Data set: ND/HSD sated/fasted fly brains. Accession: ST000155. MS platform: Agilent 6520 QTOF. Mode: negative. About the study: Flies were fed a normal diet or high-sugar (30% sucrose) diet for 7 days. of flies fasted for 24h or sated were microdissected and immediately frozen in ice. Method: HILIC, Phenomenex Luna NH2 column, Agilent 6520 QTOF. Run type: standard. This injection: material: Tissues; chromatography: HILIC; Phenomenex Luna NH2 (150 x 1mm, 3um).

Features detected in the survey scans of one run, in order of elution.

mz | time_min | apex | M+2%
623.820 | 23.69 | 5.7e2 | -
734.769 | 23.70 | 1.2e3 | -
155.061 | 23.70 | 1.1e3 | -
314.894 | 23.70 | 1.1e3 | -
345.012 | 23.70 | 6.8e2 | -
168.962 | 23.70 | 6.1e2 | -
422.859 | 23.70 | 5.6e2 | -
452.832 | 23.70 | 5.4e2 | -
253.019 | 23.72 | 7.4e2 | -
378.993 | 23.72 | 7.0e2 | -
492.801 | 23.72 | 6.3e2 | -
593.777 | 23.74 | 7.9e2 | -
699.786 | 23.74 | 6.6e2 | -
595.791 | 23.75 | 1.1e3 | -
716.760 | 23.75 | 6.4e2 | -
248.974 | 23.75 | 5.4e2 | -
390.864 | 23.77 | 8.5e2 | -
208.071 | 23.77 | 8.2e2 | -
212.917 | 23.77 | 7.6e2 | -
94.982 | 23.77 | 6.8e2 | -
252.926 | 23.77 | 6.3e2 | -
329.034 | 23.77 | 6.3e2 | -
762.763 | 23.79 | 6.0e2 | -
742.757 | 23.79 | 5.4e2 | -
501.839 | 23.80 | 1.3e3 | -
285.046 | 23.80 | 8.5e2 | -
253.015 | 23.80 | 7.1e2 | -
332.882 | 23.80 | 6.3e2 | -
354.856 | 23.82 | 1.2e3 | -
672.752 | 23.82 | 8.0e2 | -
621.817 | 23.82 | 6.7e2 | -
400.860 | 23.82 | 5.5e2 | -
330.906 | 23.84 | 1.3e3 | -
553.819 | 23.85 | 1.0e3 | -
839.744 | 23.85 | 7.5e2 | -
134.969 | 23.85 | 7.5e2 | -
348.856 | 23.85 | 6.5e2 | -
648.807 | 23.85 | 6.0e2 | -
191.019 | 23.85 | 6.0e2 | -
682.790 | 23.87 | 1.2e3 | -
519.991 | 23.87 | 8.5e2 | -
597.813 | 23.87 | 5.8e2 | -
291.086 | 23.89 | 1.3e3 | -
658.792 | 23.89 | 1.0e3 | -
502.835 | 23.90 | 9.6e2 | -
550.768 | 23.90 | 9.2e2 | -
350.856 | 23.90 | 7.2e2 | -
551.808 | 23.90 | 6.9e2 | -
538.801 | 23.90 | 6.2e2 | -
812.747 | 23.90 | 6.0e2 | -
373.863 | 23.90 | 5.8e2 | -
422.533 | 23.92 | 9.9e2 | -
94.981 | 23.92 | 8.6e2 | -
830.097 | 23.92 | 8.6e2 | -
356.843 | 23.92 | 7.1e2 | -
175.955 | 23.92 | 6.2e2 | -
623.829 | 23.92 | 6.0e2 | -
776.115 | 23.92 | 5.3e2 | -
387.551 | 23.94 | 1.1e3 | -
700.797 | 23.94 | 1.0e3 | -
330.845 | 23.94 | 7.6e2 | -
176.978 | 23.94 | 7.4e2 | -
168.962 | 23.94 | 7.3e2 | -
459.826 | 23.94 | 6.4e2 | -
414.546 | 23.95 | 1.2e3 | -
353.860 | 23.95 | 1.2e3 | -
433.539 | 23.95 | 7.1e2 | -
141.017 | 23.95 | 6.3e2 | -
340.893 | 23.95 | 6.2e2 | -
786.762 | 23.95 | 5.9e2 | -
134.048 | 23.95 | 5.8e2 | -
630.794 | 23.97 | 1.1e3 | -
640.782 | 23.97 | 1.0e3 | -
554.816 | 23.97 | 9.7e2 | -
613.782 | 23.97 | 7.8e2 | -
378.992 | 23.97 | 7.5e2 | -
463.995 | 23.97 | 7.0e2 | -
718.758 | 23.97 | 5.3e2 | -
459.834 | 23.97 | 5.3e2 | -
596.805 | 23.99 | 1.2e3 | -
252.922 | 23.99 | 1.1e3 | -
276.930 | 23.99 | 7.8e2 | -
253.022 | 23.99 | 7.2e2 | -
708.771 | 23.99 | 5.8e2 | -
846.077 | 23.99 | 5.7e2 | -
840.741 | 23.99 | 5.4e2 | -
655.796 | 24.00 | 1.3e3 | -
716.760 | 24.00 | 8.0e2 | -
373.859 | 24.00 | 5.9e2 | -
699.788 | 24.00 | 5.7e2 | -
984.003 | 24.00 | 5.7e2 | -
521.845 | 24.02 | 6.4e2 | -
736.766 | 24.02 | 5.9e2 | -
276.878 | 24.04 | 7.8e2 | -
726.790 | 24.04 | 5.7e2 | -
492.801 | 24.05 | 7.0e2 | -
313.048 | 24.05 | 5.6e2 | -
708.777 | 24.05 | 5.6e2 | -
501.836 | 24.07 | 1.1e3 | -
1030.002 | 24.07 | 7.8e2 | -
